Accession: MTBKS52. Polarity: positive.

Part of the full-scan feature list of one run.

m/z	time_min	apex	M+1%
522.360	12.24	1.7e2	-
158.967	12.33	5.5e1	-
522.364	12.51	1.2e2	32
337.278	12.95	1.1e2	32
139.992	13.31	7.1e1	-
184.988	13.44	5.7e1	-
184.992	13.49	5.4e1	-
312.266	13.58	1.3e2	-
270.098	13.58	6.6e1	26
466.275	13.59	6.5e1	-
965.536	13.60	6.2e1	-
311.260	13.61	5.5e2	-
465.266	13.61	2.1e2	25
447.255	13.61	1.7e2	-
539.197	13.61	1.1e2	-
505.260	13.61	9.5e1	-
483.277	13.63	8.7e1	-
311.260	13.79	5.4e1	-
111.522	14.12	6.1e1	-
279.236	14.15	7.2e1	27
139.992	14.17	9.6e1	-
243.891	14.21	5.3e1	-
531.409	14.22	7.9e1	41
599.414	14.29	5.5e1	-
633.422	14.30	6.4e1	48
600.417	14.30	5.6e1	-
143.964	14.31	6.5e1	-
143.964	14.55	5.8e1	-
256.269	14.61	5.8e1	-
447.255	14.64	1.9e2	30
539.195	14.65	6.8e1	37
505.260	14.65	6.4e1	-
466.267	14.65	5.5e1	26
637.316	14.67	1.0e2	-
637.310	14.68	8.2e1	-
311.262	14.69	6.6e1	-
465.264	14.70	2.0e2	-
141.986	14.77	5.4e1	-
243.890	14.80	7.5e1	-
184.990	14.82	7.6e1	-
507.268	14.99	5.4e1	-
141.987	15.00	7.6e1	-
313.276	15.03	1.2e2	25
313.279	15.08	1.1e2	-
141.983	15.08	1.0e2	-
186.984	15.08	5.8e1	-
145.961	15.10	5.5e1	-
184.990	15.11	1.2e2	-
111.523	15.12	1.5e2	-
143.964	15.13	1.1e2	-
507.275	15.16	7.0e1	-
111.017	15.18	8.3e2	-
112.017	15.18	4.6e2	-
182.968	15.18	7.0e1	-
115.968	15.18	6.4e1	-
113.018	15.19	8.8e1	-
243.890	15.21	1.1e2	-
140.998	15.23	8.8e1	-
100.013	15.23	5.8e1	-
112.520	15.24	9.5e1	-
100.510	15.25	2.2e2	-
139.991	15.25	2.0e2	-
141.986	15.25	9.7e1	-
593.282	15.31	1.1e2	-
144.985	15.36	5.9e1	-
182.967	15.38	5.7e1	-
552.555	15.41	5.7e1	-
794.585	15.42	1.1e2	-
800.535	15.42	7.5e1	43
799.540	15.46	1.4e2	49
184.993	15.47	8.8e1	-
795.586	15.47	5.7e1	-
243.890	15.60	6.9e1	-
141.000	15.63	5.8e1	-
576.551	15.64	6.1e1	58
580.585	15.67	7.1e1	-
338.345	15.68	3.4e2	28
384.354	15.68	1.0e2	-
564.548	15.68	5.8e1	-
406.332	15.69	2.0e2	27
566.569	15.69	5.8e1	-
550.537	15.69	5.6e1	52
538.537	15.72	6.3e1	-
618.599	15.74	5.6e1	-
564.555	15.76	6.8e1	-
552.551	15.76	6.4e1	48
620.612	15.76	5.9e1	53
932.636	15.77	1.7e2	-
937.591	15.78	3.9e2	51
634.630	15.79	5.9e1	-
933.634	15.80	9.4e1	34
395.224	15.80	1.1e2	-
552.547	15.81	6.1e1	-
562.537	15.83	5.7e1	-
592.574	15.84	7.8e1	-
568.584	15.86	5.7e1	-
144.987	15.87	6.0e1	-
550.542	15.87	5.5e1	-
592.590	15.88	7.1e1	-
578.570	15.88	6.6e1	-
550.530	15.90	5.5e1	-
590.562	15.91	6.0e1	-
610.632	15.91	5.8e1	-
552.556	15.94	7.7e1	-
576.555	15.94	5.9e1	-
144.985	15.94	5.7e1	-
604.588	15.95	6.7e1	-
608.609	15.95	6.0e1	-
636.639	15.95	5.7e1	-
406.339	15.95	5.5e1	-
554.567	15.96	6.3e1	-
284.299	15.96	1.4e2	-
594.597	15.98	6.2e1	62
606.603	16.02	6.5e1	-
582.602	16.02	6.2e1	-
406.335	16.02	5.7e1	32
311.320	16.03	1.4e2	16
608.619	16.03	6.8e1	-
367.297	16.03	6.5e1	-
564.551	16.03	6.2e1	-
310.312	16.04	5.7e2	-
338.345	16.04	7.7e1	-
606.597	16.05	7.0e1	-
562.536	16.06	5.5e1	52
552.553	16.07	6.5e1	-
582.599	16.07	5.6e1	-
648.644	16.09	5.4e1	-
634.629	16.10	6.4e1	-
606.608	16.11	7.8e1	-
580.587	16.11	7.6e1	-
550.538	16.11	5.8e1	-
592.583	16.13	8.0e1	-
590.570	16.13	6.2e1	-
576.553	16.13	5.5e1	-
620.615	16.15	7.9e1	-
552.559	16.16	6.0e1	54
636.646	16.16	5.7e1	-
336.329	16.18	1.8e2	23
594.600	16.18	7.0e1	-
618.599	16.18	6.0e1	-
568.587	16.20	6.0e1	-
650.661	16.20	5.7e1	-
596.615	16.21	6.4e1	-
552.550	16.22	5.8e1	-
648.643	16.23	6.1e1	-
606.597	16.24	7.1e1	-
338.349	16.25	6.9e1	-
566.569	16.26	7.8e1	-
632.618	16.26	6.0e1	-
604.581	16.28	6.4e1	-
606.598	16.29	6.4e1	-
576.552	16.31	5.5e1	-
582.599	16.34	6.2e1	-
624.626	16.35	5.5e1	-
608.618	16.35	7.4e1	-
580.580	16.36	7.2e1	-
566.572	16.37	6.6e1	-
554.568	16.37	6.3e1	-
632.606	16.37	5.5e1	-
596.602	16.38	5.4e1	-
606.595	16.39	7.2e1	-
564.556	16.39	5.8e1	-
566.569	16.42	6.3e1	-
568.581	16.43	5.8e1	-
622.623	16.44	5.9e1	60
594.598	16.45	7.1e1	-
618.594	16.46	6.0e1	-
101.072	16.50	1.6e2	-
592.578	16.52	6.8e1	-
634.629	16.52	6.6e1	60
620.617	16.55	6.3e1	-
607.585	16.60	5.4e1	-
582.602	16.61	5.5e1	-
590.570	16.62	5.7e1	-
592.585	16.62	6.2e1	-
578.565	16.64	6.4e1	-
414.276	16.66	2.3e2	-
413.267	16.67	9.8e2	27
391.286	16.67	7.0e2	25
803.550	16.67	2.2e2	53
279.165	16.67	9.1e1	21
620.608	16.67	6.4e1	-
632.607	16.67	6.1e1	-
149.027	16.68	2.1e2	-
393.301	16.69	2.9e2	-
783.581	16.69	6.1e1	-
622.628	16.73	5.5e1	-
592.578	16.73	5.8e1	-
578.564	16.82	6.0e1	-
391.286	16.83	8.6e1	-
566.567	16.83	6.0e1	-
536.171	16.85	5.8e1	56
636.639	16.87	6.0e1	-
610.632	16.87	5.7e1	-
620.609	16.88	6.9e1	-
596.605	16.88	6.1e1	-
648.632	16.90	5.6e1	-
660.639	16.94	5.4e1	-
636.637	16.95	7.4e1	-
606.596	16.96	7.3e1	-
339.342	17.01	1.5e3	-
675.683	17.01	4.8e2	50
250.181	17.01	2.7e2	-
321.320	17.01	2.3e2	-
340.360	17.01	1.9e2	-
228.200	17.01	1.5e2	21
266.175	17.01	1.3e2	-
406.335	17.02	1.2e2	-
312.329	17.02	1.2e2	-
954.626	17.02	5.8e1	-
959.579	17.03	1.9e2	-
606.602	17.03	8.5e1	-
662.656	17.04	6.5e1	-
610.630	17.04	6.1e1	-
632.612	17.05	8.3e1	-
144.985	17.05	5.8e1	-
690.686	17.05	5.7e1	-
618.599	17.06	8.4e1	-
636.644	17.06	8.3e1	-
576.558	17.06	5.8e1	-
631.594	17.06	5.9e1	-
605.585	17.06	5.7e1	-
550.544	17.06	5.6e1	-
622.629	17.07	9.3e1	-
648.638	17.07	7.4e1	-
614.559	17.07	5.7e1	-
692.707	17.07	5.3e1	-
634.628	17.08	8.1e1	-
590.562	17.08	6.9e1	-
552.555	17.08	6.3e1	55
608.608	17.09	8.6e1	-
624.643	17.09	7.2e1	-
616.577	17.09	6.5e1	-
582.597	17.10	7.4e1	42
658.620	17.10	5.9e1	-
577.548	17.10	5.5e1	-
540.551	17.10	5.4e1	-
652.659	17.11	5.6e1	-
664.668	17.11	7.0e1	53
678.678	17.11	5.4e1	-
562.530	17.12	7.0e1	-
644.608	17.12	5.7e1	-
576.548	17.13	7.2e1	-
568.580	17.13	7.1e1	-
607.593	17.14	7.1e1	-
801.553	17.14	6.2e1	-
674.652	17.14	5.7e1	-
536.528	17.14	5.4e1	-
580.581	17.15	8.7e1	-
747.529	17.17	1.3e2	66
594.602	17.17	9.4e1	-
680.489	17.17	8.5e1	-
690.675	17.17	5.8e1	-
750.527	17.17	1.4e3	48
764.541	17.17	7.6e2	46
685.442	17.17	4.9e2	48
708.518	17.17	4.5e2	53
763.524	17.17	4.4e2	-
694.503	17.17	4.3e2	53
742.501	17.17	1.7e2	60
736.551	17.17	5.4e1	68
663.461	17.18	3.7e2	48
635.622	17.19	6.0e1	-
566.567	17.20	8.2e1	-
596.611	17.20	7.3e1	-
595.591	17.20	5.9e1	-
610.633	17.21	6.9e1	-
609.615	17.21	6.1e1	-
554.568	17.21	5.9e1	-
578.567	17.22	8.6e1	-
562.537	17.22	6.1e1	-
650.660	17.22	7.4e1	53
548.521	17.22	5.4e1	-
634.626	17.23	9.1e1	-
636.647	17.23	9.1e1	-
568.579	17.23	7.7e1	37
662.659	17.23	7.6e1	-
605.578	17.23	6.6e1	-
622.626	17.24	9.0e1	-
610.626	17.24	8.0e1	-
607.593	17.24	6.8e1	-
618.590	17.25	8.8e1	-
564.557	17.25	6.5e1	-
660.646	17.25	6.5e1	-
592.584	17.26	9.4e1	-
608.613	17.26	8.7e1	-
538.535	17.26	6.3e1	-
678.669	17.26	5.5e1	-
630.592	17.27	6.5e1	-
672.636	17.28	6.1e1	-
674.660	17.28	5.7e1	-
645.603	17.29	6.1e1	-
690.666	17.30	6.0e1	-
635.616	17.30	6.0e1	-
590.575	17.31	6.6e1	-
676.675	17.31	6.3e1	-
644.615	17.31	6.1e1	-
574.530	17.31	5.5e1	-
614.557	17.32	5.4e1	-
608.607	17.33	9.5e1	-
591.554	17.33	5.4e1	-
775.539	17.33	1.3e2	44
635.628	17.33	6.0e1	-
623.618	17.33	5.6e1	-
775.549	17.34	1.4e2	-
636.637	17.35	9.2e1	-
633.610	17.36	6.5e1	-
658.621	17.36	6.4e1	-
648.639	17.37	8.5e1	-
552.553	17.37	7.3e1	-
610.626	17.37	6.8e1	45
602.561	17.37	6.4e1	-
688.663	17.37	5.8e1	-
608.616	17.38	8.3e1	-
618.594	17.38	8.0e1	-
628.579	17.39	5.9e1	-
595.592	17.39	5.9e1	-
550.535	17.39	6.4e1	-
607.598	17.39	5.9e1	-
564.548	17.40	7.2e1	-
631.592	17.40	6.2e1	-
604.582	17.41	8.2e1	-
664.669	17.41	7.6e1	-
652.661	17.41	6.3e1	-
603.562	17.41	6.0e1	-
540.553	17.41	5.8e1	46
536.521	17.41	5.7e1	-
593.573	17.41	5.6e1	-
582.603	17.42	6.6e1	-
654.626	17.42	5.5e1	-
676.672	17.43	6.3e1	-
619.582	17.43	5.5e1	-
619.596	17.44	6.0e1	-
512.516	17.44	5.5e1	-
704.701	17.44	5.5e1	-
797.522	17.44	1.2e3	48
792.570	17.44	3.0e2	53
813.500	17.44	1.2e2	53
731.442	17.44	1.0e2	35
806.580	17.44	8.0e1	-
655.597	17.44	5.4e1	-
771.477	17.45	1.7e2	52
650.649	17.45	8.8e1	-
623.625	17.45	5.9e1	-
592.580	17.47	8.4e1	-
638.649	17.47	7.5e1	-
562.537	17.47	5.7e1	-
664.660	17.48	6.9e1	-
593.583	17.48	5.8e1	-
678.679	17.48	5.4e1	-
606.599	17.50	1.1e2	-
659.626	17.50	5.4e1	-
578.565	17.50	8.6e1	-
620.611	17.51	9.7e1	-
646.627	17.51	7.9e1	-
582.594	17.51	6.8e1	-
614.554	17.51	5.5e1	-
649.645	17.51	5.4e1	-
552.550	17.52	7.8e1	-
579.558	17.52	6.0e1	-
662.654	17.53	8.3e1	-
591.563	17.53	7.2e1	-
635.626	17.53	6.8e1	-
633.617	17.53	5.5e1	-
610.615	17.54	8.5e1	-
632.615	17.54	7.2e1	-
674.651	17.54	6.3e1	-
636.641	17.55	8.5e1	-
609.609	17.55	6.4e1	-
567.567	17.55	6.2e1	-
595.603	17.55	5.6e1	-
623.620	17.55	5.5e1	-
576.558	17.55	5.8e1	-
182.194	17.56	6.0e1	-
660.634	17.57	7.0e1	-
568.582	17.57	6.2e1	-
676.669	17.57	6.2e1	-
100.114	17.57	5.9e1	-
638.651	17.57	5.5e1	-
171.190	17.58	1.1e2	-
105.957	17.59	8.7e1	-
429.375	17.61	1.9e2	45
668.646	17.61	5.7e1	-
644.607	17.62	6.8e1	-
265.971	17.62	5.6e1	-
750.534	17.63	7.0e1	-
680.672	17.63	5.7e1	-
706.683	17.63	5.5e1	-
226.957	17.64	8.1e1	-
652.665	17.64	6.3e1	50
662.650	17.66	6.8e1	-
678.668	17.66	6.8e1	-
631.589	17.66	6.4e1	-
692.686	17.66	5.9e1	-
656.602	17.66	5.6e1	-
646.625	17.66	8.6e1	-
604.574	17.66	8.2e1	-
590.564	17.66	7.3e1	-
568.581	17.67	6.8e1	-
602.569	17.67	6.7e1	-
